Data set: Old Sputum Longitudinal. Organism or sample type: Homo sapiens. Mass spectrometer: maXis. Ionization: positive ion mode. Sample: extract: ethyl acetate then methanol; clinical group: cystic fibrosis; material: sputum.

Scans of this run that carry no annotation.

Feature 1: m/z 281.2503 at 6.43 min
	106.980 37%
	121.094 37%
	136.928 77%
	154.938 79%
	168.027 100%
	169.014 34%
	172.946 37%
	184.069 35%
	189.161 41%
	190.962 40%
	192.948 67%
	197.988 37%
	221.088 38%
	264.133 39%

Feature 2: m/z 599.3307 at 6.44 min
	105.099 17%
	240.097 21%
	259.180 18%
	270.275 16%
	281.712 18%
	291.204 16%
	292.026 20%
	339.288 100%
	340.294 47%
	341.298 28%
	465.136 20%
	471.288 17%
	498.349 16%
	597.391 20%

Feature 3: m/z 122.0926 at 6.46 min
	45.166 31%
	52.294 5%
	73.423 23%
	106.056 100%
	107.066 22%
	107.159 8%

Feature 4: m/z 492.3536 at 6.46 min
	98.986 35%
	136.012 30%
	158.142 38%
	192.953 31%
	197.980 30%
	227.065 33%
	272.922 34%
	276.154 32%
	280.268 37%
	282.140 31%
	292.064 36%
	318.310 33%
	320.329 100%
	433.259 31%

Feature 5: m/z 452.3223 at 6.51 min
	118.912 22%
	138.097 24%
	161.088 27%
	169.022 23%
	177.085 26%
	215.147 28%
	267.090 26%
	277.076 26%
	280.296 100%
	281.299 58%
	298.303 71%
	301.119 25%
	392.293 26%
	422.948 30%

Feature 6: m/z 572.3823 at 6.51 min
	104.101 74%
	165.090 47%
	184.065 100%
	188.147 42%
	219.205 46%
	270.741 43%
	301.178 44%
	302.208 46%
	341.303 50%
	361.111 43%
	387.211 44%
	389.300 53%
	432.762 44%
	438.926 46%

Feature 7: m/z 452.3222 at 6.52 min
	98.978 10%
	142.022 10%
	151.072 14%
	216.088 12%
	230.940 11%
	258.198 11%
	277.086 12%
	280.296 100%
	281.303 34%
	298.309 25%
	299.305 14%
	409.231 10%
	424.979 11%
	440.841 10%

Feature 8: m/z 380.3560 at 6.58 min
	140.084 41%
	148.103 43%
	172.955 39%
	174.035 37%
	175.107 37%
	209.042 45%
	214.922 39%
	226.038 49%
	228.964 58%
	300.208 39%
	301.109 57%
	306.143 41%
	337.196 100%
	355.201 37%

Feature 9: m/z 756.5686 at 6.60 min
	146.978 14%
	177.986 13%
	184.069 100%
	185.070 16%
	200.093 16%
	335.214 11%
	335.338 12%
	380.337 13%
	399.218 30%
	401.223 12%
	573.493 15%
	574.492 17%
	697.474 26%
	698.491 12%

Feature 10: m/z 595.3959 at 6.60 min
	69.976 100%
	104.100 72%
	119.079 73%
	120.084 66%
	227.197 65%
	293.175 73%
	317.206 73%
	325.225 75%
	357.148 64%
	427.324 60%
	507.235 60%
	535.419 67%
	548.210 64%
	592.305 99%

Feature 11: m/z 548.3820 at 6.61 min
	69.894 28%
	105.103 30%
	133.083 27%
	184.066 100%
	207.998 30%
	256.137 29%
	270.277 37%
	274.271 27%
	313.193 28%
	317.160 30%
	336.217 30%
	462.266 47%
	487.282 28%
	488.277 46%

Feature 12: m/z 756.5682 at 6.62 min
	153.177 10%
	184.068 100%
	185.068 9%
	399.218 17%
	424.364 10%
	444.235 10%
	479.351 8%
	519.342 9%
	573.486 14%
	575.480 12%
	580.262 9%
	683.431 9%
	697.473 20%
	749.953 9%

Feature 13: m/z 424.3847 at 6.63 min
	72.967 93%
	99.035 75%
	107.076 87%
	134.086 79%
	137.128 88%
	152.103 96%
	192.956 72%
	201.153 74%
	208.134 72%
	236.128 94%
	249.148 100%
	282.143 91%
	304.023 75%
	314.272 74%

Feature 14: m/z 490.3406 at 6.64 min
	142.020 23%
	176.991 31%
	318.312 100%
	319.315 44%
	320.326 23%
	336.327 42%
	337.329 21%
	338.338 18%
	339.281 21%
	364.259 16%
	416.289 22%
	445.267 26%
	472.312 21%
	474.323 18%

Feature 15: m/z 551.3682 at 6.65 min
	155.094 29%
	184.068 100%
	185.077 50%
	203.806 33%
	270.277 30%
	333.076 34%
	339.211 27%
	341.303 27%
	356.134 28%
	462.257 28%
	489.309 40%
	493.058 34%
	512.064 28%
	549.336 36%

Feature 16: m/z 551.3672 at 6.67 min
	104.099 97%
	145.119 47%
	184.069 100%
	283.214 47%
	313.976 46%
	367.315 57%
	380.164 54%
	478.340 71%
	491.321 46%
	492.286 47%
	511.096 84%
	546.860 50%
	549.300 59%
	549.330 63%

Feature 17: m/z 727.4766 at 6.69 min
	133.081 72%
	165.087 61%
	184.073 64%
	185.068 63%
	284.212 65%
	334.177 64%
	365.171 65%
	400.221 97%
	435.772 61%
	494.324 61%
	574.373 66%
	609.197 67%
	667.480 100%
	669.445 63%

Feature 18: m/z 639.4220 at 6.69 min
	134.086 48%
	159.009 47%
	184.070 45%
	189.114 50%
	274.094 48%
	291.229 48%
	331.180 68%
	362.208 48%
	378.231 46%
	393.086 71%
	394.214 48%
	414.727 56%
	581.235 100%
	637.300 74%

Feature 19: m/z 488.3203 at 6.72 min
	155.002 41%
	157.065 25%
	165.092 23%
	173.068 23%
	176.986 33%
	289.201 25%
	307.704 26%
	313.269 49%
	314.272 41%
	409.183 26%
	415.051 27%
	445.262 100%
	446.270 54%
	447.277 26%

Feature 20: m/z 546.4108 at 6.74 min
	121.058 46%
	133.081 100%
	165.087 57%
	207.990 74%
	209.111 55%
	235.132 37%
	244.219 42%
	247.199 72%
	263.119 47%
	291.230 87%
	341.304 98%
	461.260 48%
	487.273 65%
	488.287 40%

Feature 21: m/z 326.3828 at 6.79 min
	97.094 8%
	107.960 10%
	114.117 11%
	119.079 12%
	151.082 14%
	175.105 12%
	184.203 13%
	186.215 100%
	187.221 17%
	233.840 11%
	238.942 13%
	267.152 9%
	291.181 11%
	304.672 15%

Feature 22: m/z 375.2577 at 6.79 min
	127.028 77%
	143.081 91%
	147.108 70%
	149.052 73%
	158.112 77%
	197.007 89%
	215.103 73%
	249.098 76%
	259.123 77%
	268.918 83%
	277.043 100%
	284.998 79%
	325.165 85%
	351.169 95%

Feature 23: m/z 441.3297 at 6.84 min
	109.065 100%
	121.061 96%
	163.117 85%
	181.046 95%
	183.146 71%
	199.078 77%
	207.056 75%
	210.128 75%
	236.130 70%
	247.208 74%
	298.305 71%
	360.241 73%
	367.189 74%
	421.128 75%

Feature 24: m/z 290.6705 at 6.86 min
	85.011 78%
	99.039 82%
	112.983 82%
	147.112 97%
	158.971 75%
	176.138 83%
	184.071 89%
	185.073 100%
	198.120 80%
	225.076 82%
	230.991 88%
	245.145 78%
	249.151 85%
	267.992 91%

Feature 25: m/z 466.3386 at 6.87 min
	98.982 6%
	142.023 9%
	155.004 17%
	216.199 5%
	265.072 6%
	292.989 5%
	294.312 100%
	295.314 34%
	312.322 25%
	313.325 14%
	392.291 14%
	420.198 5%
	463.298 12%
	464.305 14%

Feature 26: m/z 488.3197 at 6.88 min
	109.095 24%
	122.090 24%
	173.020 24%
	176.986 48%
	246.980 27%
	320.326 52%
	336.137 22%
	350.159 22%
	398.325 22%
	418.316 24%
	445.268 66%
	446.271 23%
	447.283 100%
	449.290 25%

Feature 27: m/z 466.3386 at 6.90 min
	98.977 9%
	155.005 6%
	294.312 100%
	295.315 22%
	312.321 32%
	392.289 6%
	463.296 9%

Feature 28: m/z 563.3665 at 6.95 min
	104.099 22%
	159.112 13%
	263.099 13%
	270.274 34%
	271.281 13%
	293.169 100%
	294.171 52%
	321.200 18%
	331.205 12%
	427.325 13%
	434.511 13%
	503.331 12%
	508.381 13%
	561.399 13%

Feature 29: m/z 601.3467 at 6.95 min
	95.082 7%
	123.119 6%
	155.004 26%
	243.025 6%
	261.031 15%
	287.181 7%
	293.166 10%
	317.063 8%
	335.071 12%
	335.211 10%
	341.302 100%
	342.304 20%
	343.310 7%
	424.242 7%

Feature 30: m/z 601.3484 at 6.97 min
	95.076 9%
	98.976 11%
	123.110 10%
	155.005 27%
	184.069 12%
	235.095 8%
	261.038 10%
	267.263 14%
	303.288 8%
	318.065 8%
	341.302 100%
	342.303 28%
	426.864 8%
	463.002 9%

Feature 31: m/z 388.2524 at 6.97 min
	136.114 59%
	136.916 58%
	147.112 62%
	149.019 73%
	181.041 58%
	232.139 75%
	259.110 58%
	265.020 69%
	286.154 59%
	295.200 100%
	331.213 72%
	369.396 64%
	385.285 98%
	386.289 71%

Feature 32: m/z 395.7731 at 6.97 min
	120.080 23%
	133.081 26%
	135.035 23%
	259.136 26%
	259.248 22%
	285.105 26%
	313.174 27%
	313.203 100%
	332.222 39%
	337.199 22%
	350.234 25%
	353.350 22%
	384.249 21%
	393.309 23%

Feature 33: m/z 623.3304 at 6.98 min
	205.046 25%
	265.101 24%
	283.013 35%
	293.168 27%
	295.186 28%
	308.130 29%
	340.183 29%
	341.301 44%
	353.148 28%
	423.181 26%
	443.253 100%
	444.256 44%
	499.309 25%
	621.531 25%

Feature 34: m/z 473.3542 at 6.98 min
	151.976 50%
	155.030 49%
	181.046 49%
	185.082 100%
	243.202 49%
	271.072 49%
	338.161 48%
	344.195 49%
	362.163 89%
	391.376 48%
	406.784 58%
	444.718 56%
	445.268 47%
	471.273 76%

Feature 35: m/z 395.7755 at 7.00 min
	125.056 46%
	184.071 77%
	193.114 44%
	195.118 49%
	242.907 50%
	262.135 47%
	279.150 50%
	282.190 55%
	313.198 100%
	314.207 86%
	321.191 43%
	331.212 95%
	351.191 44%
	394.234 44%

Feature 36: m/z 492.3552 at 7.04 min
	98.977 5%
	155.006 6%
	235.133 6%
	320.328 100%
	321.331 35%
	322.341 15%
	323.353 8%
	338.341 30%
	339.342 6%
	341.358 6%
	418.307 9%
	419.302 9%
	474.335 13%
	492.349 7%

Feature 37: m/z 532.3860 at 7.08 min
	89.055 41%
	104.099 57%
	296.686 41%
	309.056 47%
	331.214 37%
	332.231 42%
	418.217 44%
	442.233 43%
	461.236 37%
	471.277 68%
	473.294 100%
	474.294 61%
	521.557 39%
	532.385 40%

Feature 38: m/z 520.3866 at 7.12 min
	51.974 26%
	96.078 29%
	124.012 28%
	173.022 27%
	194.999 26%
	219.140 25%
	290.915 27%
	335.211 28%
	336.892 26%
	348.364 100%
	366.363 47%
	378.169 27%
	413.306 26%
	502.369 36%

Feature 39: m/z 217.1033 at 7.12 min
	65.023 88%
	98.970 98%
	109.097 85%
	113.051 67%
	130.993 87%
	139.087 73%
	146.987 70%
	167.025 88%
	167.054 68%
	181.052 77%
	197.115 77%
	201.088 78%
	203.138 68%
	204.146 100%

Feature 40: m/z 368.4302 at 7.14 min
	96.115 38%
	107.081 37%
	131.080 60%
	148.110 40%
	149.095 40%
	156.171 60%
	157.178 47%
	182.003 43%
	211.124 38%
	255.286 40%
	256.295 100%
	261.144 41%
	264.263 38%
	331.215 41%

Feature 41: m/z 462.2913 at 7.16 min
	150.125 36%
	174.148 32%
	176.109 34%
	208.124 95%
	209.124 39%
	226.140 33%
	248.123 55%
	266.133 46%
	290.135 47%
	350.153 75%
	400.242 38%
	402.259 47%
	459.307 34%
	460.260 100%

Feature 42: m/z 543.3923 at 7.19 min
	149.129 29%
	166.124 27%
	189.106 30%
	225.067 29%
	233.122 32%
	237.134 27%
	297.138 28%
	359.717 27%
	396.267 32%
	409.787 31%
	461.274 31%
	478.321 100%
	499.310 31%
	541.370 50%

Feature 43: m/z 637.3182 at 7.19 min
	109.064 26%
	226.948 30%
	228.955 28%
	229.081 26%
	235.934 28%
	295.122 30%
	308.190 27%
	441.309 30%
	459.183 28%
	525.176 83%
	581.242 100%
	581.305 31%
	582.243 45%
	637.310 55%

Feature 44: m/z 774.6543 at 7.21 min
	104.098 7%
	107.960 8%
	109.095 9%
	169.086 8%
	184.068 100%
	240.195 8%
	337.276 7%
	376.246 19%
	377.255 13%
	398.230 7%
	421.251 31%
	422.150 8%
	444.291 8%
	479.374 7%

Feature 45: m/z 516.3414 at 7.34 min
	163.142 37%
	186.155 36%
	248.125 37%
	304.144 37%
	313.204 51%
	340.282 39%
	341.297 45%
	342.266 37%
	348.361 40%
	372.269 43%
	475.322 56%
	478.323 100%
	478.389 38%
	507.491 37%

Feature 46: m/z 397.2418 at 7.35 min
	114.996 29%
	121.098 29%
	125.051 31%
	162.943 32%
	163.008 63%
	164.017 29%
	165.985 33%
	171.055 32%
	214.097 31%
	216.980 29%
	313.202 33%
	331.207 100%
	339.211 49%
	357.230 57%

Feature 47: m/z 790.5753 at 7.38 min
	176.987 8%
	184.003 8%
	184.068 100%
	339.288 13%
	388.240 18%
	421.249 23%
	421.308 9%
	422.251 9%
	478.332 8%
	504.335 8%
	603.537 12%
	605.549 43%
	606.553 10%
	607.557 9%

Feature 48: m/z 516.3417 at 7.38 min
	221.132 32%
	235.058 31%
	248.123 68%
	251.114 34%
	295.191 53%
	313.197 47%
	331.211 75%
	341.301 48%
	342.302 33%
	348.357 100%
	366.372 37%
	404.196 41%
	478.324 49%
	502.372 30%

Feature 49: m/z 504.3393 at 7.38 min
	135.977 48%
	197.073 95%
	223.153 54%
	238.109 59%
	239.058 50%
	245.157 47%
	277.142 47%
	334.337 75%
	392.202 100%
	426.321 48%
	444.309 61%
	448.312 47%
	450.302 50%
	501.356 47%

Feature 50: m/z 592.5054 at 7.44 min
	75.081 42%
	135.035 46%
	265.140 50%
	275.116 39%
	288.694 43%
	298.306 100%
	308.141 42%
	321.214 44%
	429.969 39%
	464.347 40%
	528.180 48%
	534.330 76%
	534.366 38%
	590.365 78%

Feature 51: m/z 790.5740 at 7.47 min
	99.099 9%
	103.893 9%
	184.068 100%
	185.068 12%
	311.369 10%
	341.299 13%
	352.307 9%
	500.296 10%
	582.704 13%
	605.549 65%
	606.554 24%
	607.557 19%
	608.397 9%
	788.603 13%

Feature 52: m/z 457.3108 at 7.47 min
	139.066 32%
	144.099 33%
	200.202 56%
	283.258 67%
	284.274 31%
	289.191 32%
	293.168 100%
	311.773 32%
	314.206 35%
	326.080 35%
	338.955 32%
	345.183 46%
	360.257 31%
	383.301 41%

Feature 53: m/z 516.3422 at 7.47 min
	159.112 51%
	202.117 53%
	203.104 55%
	248.121 52%
	295.205 60%
	313.196 51%
	315.214 54%
	331.208 100%
	341.303 77%
	348.360 93%
	349.229 53%
	381.349 51%
	473.286 58%
	478.327 85%

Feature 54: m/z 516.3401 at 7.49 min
	124.995 39%
	150.923 34%
	224.950 32%
	266.136 66%
	313.209 32%
	321.200 54%
	332.219 47%
	339.216 49%
	340.223 52%
	341.303 78%
	348.357 100%
	404.206 53%
	456.302 46%
	478.331 44%

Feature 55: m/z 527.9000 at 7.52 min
	157.829 30%
	183.060 57%
	225.069 69%
	241.176 30%
	253.063 38%
	289.167 41%
	313.202 57%
	314.203 48%
	327.227 48%
	331.213 100%
	341.299 57%
	366.209 36%
	478.332 64%
	479.327 93%

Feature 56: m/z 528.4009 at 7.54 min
	119.078 44%
	133.063 31%
	213.074 32%
	225.071 72%
	264.125 33%
	295.192 41%
	331.210 66%
	340.172 32%
	387.253 38%
	406.800 34%
	444.890 32%
	478.326 100%
	479.331 80%
	480.348 41%

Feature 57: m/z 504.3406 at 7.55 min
	65.054 40%
	179.066 42%
	181.062 45%
	195.059 59%
	236.122 85%
	237.100 43%
	254.124 58%
	321.119 56%
	359.255 47%
	372.165 46%
	390.183 50%
	444.308 100%
	448.300 47%
	470.757 53%

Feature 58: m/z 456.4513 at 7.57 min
	155.003 21%
	169.040 26%
	200.141 46%
	200.196 90%
	213.080 23%
	232.861 22%
	256.099 27%
	256.277 28%
	257.099 26%
	275.278 22%
	283.259 100%
	284.266 23%
	345.177 24%
	397.286 34%

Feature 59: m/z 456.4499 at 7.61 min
	53.980 27%
	119.049 27%
	149.175 28%
	174.147 27%
	174.182 24%
	200.195 100%
	212.772 25%
	214.077 25%
	218.211 24%
	228.973 32%
	283.259 77%
	284.260 67%
	313.211 25%
	331.223 24%

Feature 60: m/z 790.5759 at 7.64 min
	116.907 7%
	184.067 100%
	185.071 24%
	229.844 7%
	339.287 7%
	340.297 7%
	430.286 9%
	458.313 7%
	605.549 47%
	606.554 17%
	606.606 7%
	689.451 8%
	787.604 9%
	788.613 8%

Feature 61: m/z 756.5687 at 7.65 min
	146.976 12%
	184.068 100%
	185.074 9%
	573.480 9%
	697.476 17%
	698.471 9%

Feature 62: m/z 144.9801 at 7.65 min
	106.959 51%
	121.958 100%
	131.055 73%

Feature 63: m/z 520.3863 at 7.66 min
	105.103 13%
	142.027 14%
	155.002 21%
	335.207 19%
	348.359 100%
	349.359 23%
	358.348 14%
	366.368 30%
	367.377 19%
	368.372 16%
	446.330 13%
	478.321 15%
	502.361 16%
	518.340 19%

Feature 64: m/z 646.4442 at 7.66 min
	216.096 46%
	223.089 43%
	241.098 65%
	244.127 43%
	250.718 42%
	253.108 49%
	314.223 48%
	335.139 40%
	335.213 100%
	336.224 62%
	343.195 43%
	456.294 40%
	490.276 46%
	644.410 70%

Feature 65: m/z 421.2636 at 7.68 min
	136.928 30%
	147.117 26%
	148.043 25%
	149.024 29%
	153.049 100%
	154.054 26%
	163.821 28%
	171.061 88%
	223.158 24%
	249.104 25%
	267.149 29%
	306.236 24%
	309.127 31%
	310.057 25%

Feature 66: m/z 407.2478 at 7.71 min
	137.016 31%
	166.119 31%
	176.109 44%
	184.066 100%
	202.161 35%
	264.262 32%
	267.171 38%
	295.187 61%
	312.324 35%
	313.198 69%
	322.222 32%
	331.217 36%
	332.210 34%
	339.217 43%

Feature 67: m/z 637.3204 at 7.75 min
	184.068 12%
	313.205 16%
	325.216 11%
	335.217 13%
	337.021 21%
	393.085 33%
	477.304 16%
	525.176 25%
	575.349 12%
	577.368 15%
	581.238 100%
	582.239 23%
	583.248 12%
	635.375 21%

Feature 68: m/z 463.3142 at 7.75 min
	153.040 79%
	154.998 64%
	168.988 63%
	173.088 60%
	191.100 100%
	193.122 77%
	231.091 70%
	255.179 70%
	279.173 61%
	306.207 63%
	321.223 61%
	334.195 98%
	351.171 92%
	364.210 61%

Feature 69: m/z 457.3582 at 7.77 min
	109.060 100%
	114.085 90%
	116.042 78%
	153.046 71%
	192.973 75%
	200.191 74%
	208.071 84%
	221.080 71%
	235.168 74%
	239.047 72%
	284.259 75%
	299.768 80%
	331.213 74%
	344.224 77%

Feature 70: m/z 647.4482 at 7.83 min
	184.072 25%
	223.089 23%
	246.158 21%
	283.113 21%
	301.157 20%
	335.215 49%
	336.212 25%
	343.193 100%
	344.196 43%
	361.203 37%
	379.784 21%
	515.396 24%
	590.388 23%
	645.424 25%

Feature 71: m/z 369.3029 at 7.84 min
	99.040 81%
	111.121 81%
	131.096 99%
	172.033 79%
	180.955 93%
	222.080 84%
	224.143 100%
	273.133 82%
	279.090 88%
	291.072 85%
	313.203 84%
	321.209 90%
	331.223 87%
	363.239 84%

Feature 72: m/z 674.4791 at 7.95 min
	101.051 36%
	146.112 100%
	159.127 32%
	246.083 34%
	267.117 98%
	319.204 31%
	323.175 45%
	335.218 77%
	348.181 32%
	369.190 35%
	434.178 45%
	587.435 40%
	595.976 38%
	671.432 37%

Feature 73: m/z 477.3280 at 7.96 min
	153.050 39%
	154.936 48%
	172.061 42%
	209.117 40%
	219.171 52%
	232.100 41%
	244.289 41%
	307.104 40%
	335.153 53%
	358.168 50%
	363.170 46%
	365.187 100%
	370.169 42%
	401.257 45%

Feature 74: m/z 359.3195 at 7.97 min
	93.063 78%
	105.060 62%
	109.095 71%
	130.994 62%
	147.110 55%
	185.133 75%
	188.019 57%
	206.138 62%
	214.083 55%
	277.799 63%
	313.137 62%
	321.206 55%
	331.208 81%
	339.217 100%

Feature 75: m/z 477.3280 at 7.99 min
	125.053 41%
	135.044 44%
	153.049 100%
	163.109 77%
	214.753 55%
	289.184 52%
	335.262 45%
	336.151 44%
	339.210 47%
	353.166 53%
	365.189 87%
	366.207 57%
	417.300 56%
	418.299 42%

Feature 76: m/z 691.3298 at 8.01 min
	184.071 42%
	285.172 23%
	335.215 98%
	366.126 25%
	377.248 25%
	381.261 42%
	381.296 62%
	408.306 25%
	426.317 25%
	479.334 24%
	589.303 25%
	607.427 43%
	688.392 38%
	689.432 100%

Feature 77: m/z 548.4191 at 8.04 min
	108.844 33%
	207.053 36%
	225.073 65%
	248.125 31%
	258.146 37%
	276.154 39%
	376.389 100%
	377.190 68%
	378.222 35%
	394.404 100%
	435.298 32%
	474.350 34%
	475.374 35%
	489.317 78%

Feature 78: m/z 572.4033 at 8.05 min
	173.070 65%
	248.124 78%
	250.264 45%
	253.063 55%
	266.131 89%
	279.185 48%
	313.179 61%
	329.178 65%
	460.267 54%
	461.283 71%
	478.319 45%
	512.367 100%
	513.373 50%
	570.469 49%

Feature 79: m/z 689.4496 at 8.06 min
	162.089 52%
	184.069 100%
	237.112 46%
	335.148 45%
	341.218 45%
	351.280 47%
	407.289 49%
	419.309 45%
	451.303 47%
	480.333 44%
	559.446 47%
	629.409 74%
	630.400 48%
	631.412 60%

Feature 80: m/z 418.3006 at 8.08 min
	74.901 37%
	149.022 34%
	153.052 33%
	171.060 94%
	198.969 33%
	235.101 37%
	295.190 55%
	300.181 33%
	306.164 98%
	309.129 74%
	313.202 100%
	321.205 32%
	323.945 34%
	331.207 57%

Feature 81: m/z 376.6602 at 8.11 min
	57.035 35%
	120.864 33%
	147.109 100%
	165.169 40%
	189.161 56%
	190.161 26%
	233.043 34%
	245.154 38%
	303.090 29%
	333.991 45%
	335.165 26%
	355.186 30%
	359.275 26%
	365.140 37%

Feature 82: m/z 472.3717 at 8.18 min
	125.053 14%
	135.036 25%
	153.048 100%
	154.050 25%
	171.058 56%
	228.155 13%
	250.107 23%
	271.042 13%
	333.228 13%
	339.215 18%
	360.200 23%
	363.164 20%
	363.242 16%
	472.367 19%

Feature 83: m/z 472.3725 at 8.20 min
	125.049 25%
	135.037 35%
	153.048 100%
	171.061 74%
	173.065 12%
	184.073 13%
	210.106 16%
	282.006 11%
	296.083 11%
	362.230 22%
	363.179 12%
	377.245 14%
	409.231 12%
	472.366 15%

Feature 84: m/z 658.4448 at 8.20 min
	157.100 36%
	164.109 52%
	184.067 49%
	292.149 87%
	331.209 47%
	404.267 37%
	417.271 42%
	447.285 45%
	478.323 100%
	479.338 64%
	546.302 45%
	547.316 59%
	599.435 37%
	639.424 69%

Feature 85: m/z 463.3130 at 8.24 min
	175.105 16%
	222.110 17%
	232.128 29%
	250.139 26%
	278.132 18%
	298.151 16%
	306.199 19%
	317.167 19%
	336.837 17%
	338.149 17%
	351.174 100%
	352.180 19%
	353.185 25%
	427.682 17%

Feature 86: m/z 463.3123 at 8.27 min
	121.105 23%
	122.055 23%
	141.051 22%
	177.027 20%
	190.119 37%
	204.095 20%
	233.131 19%
	242.142 21%
	251.147 18%
	264.198 19%
	290.943 18%
	305.023 18%
	351.175 100%
	352.171 30%

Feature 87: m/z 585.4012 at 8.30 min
	93.040 28%
	129.045 25%
	181.049 24%
	254.068 24%
	284.290 48%
	310.138 26%
	313.209 28%
	335.047 24%
	361.247 26%
	421.252 100%
	430.291 26%
	478.333 44%
	516.327 25%
	517.337 28%

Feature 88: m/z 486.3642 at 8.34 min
	129.043 27%
	145.008 26%
	151.071 31%
	191.169 36%
	200.194 24%
	209.068 27%
	219.168 44%
	251.124 24%
	253.194 23%
	283.304 24%
	301.064 23%
	353.252 24%
	374.224 100%
	484.486 25%

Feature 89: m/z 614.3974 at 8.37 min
	138.049 100%
	168.059 64%
	186.071 36%
	204.083 54%
	264.266 29%
	265.269 28%
	269.098 55%
	282.275 32%
	284.291 32%
	325.165 35%
	366.137 53%
	503.493 34%
	520.512 57%
	521.510 41%

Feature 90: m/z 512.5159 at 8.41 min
	168.967 10%
	193.047 10%
	199.092 11%
	228.228 17%
	253.121 11%
	256.259 100%
	257.262 23%
	274.270 18%
	283.258 86%
	284.263 15%
	295.063 10%
	301.137 15%
	309.084 13%
	413.268 28%

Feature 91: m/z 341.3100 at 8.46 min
	62.950 51%
	109.093 60%
	128.001 59%
	138.125 60%
	158.197 74%
	240.229 51%
	257.262 43%
	269.091 27%
	322.208 35%
	323.234 45%
	337.199 55%
	339.224 100%
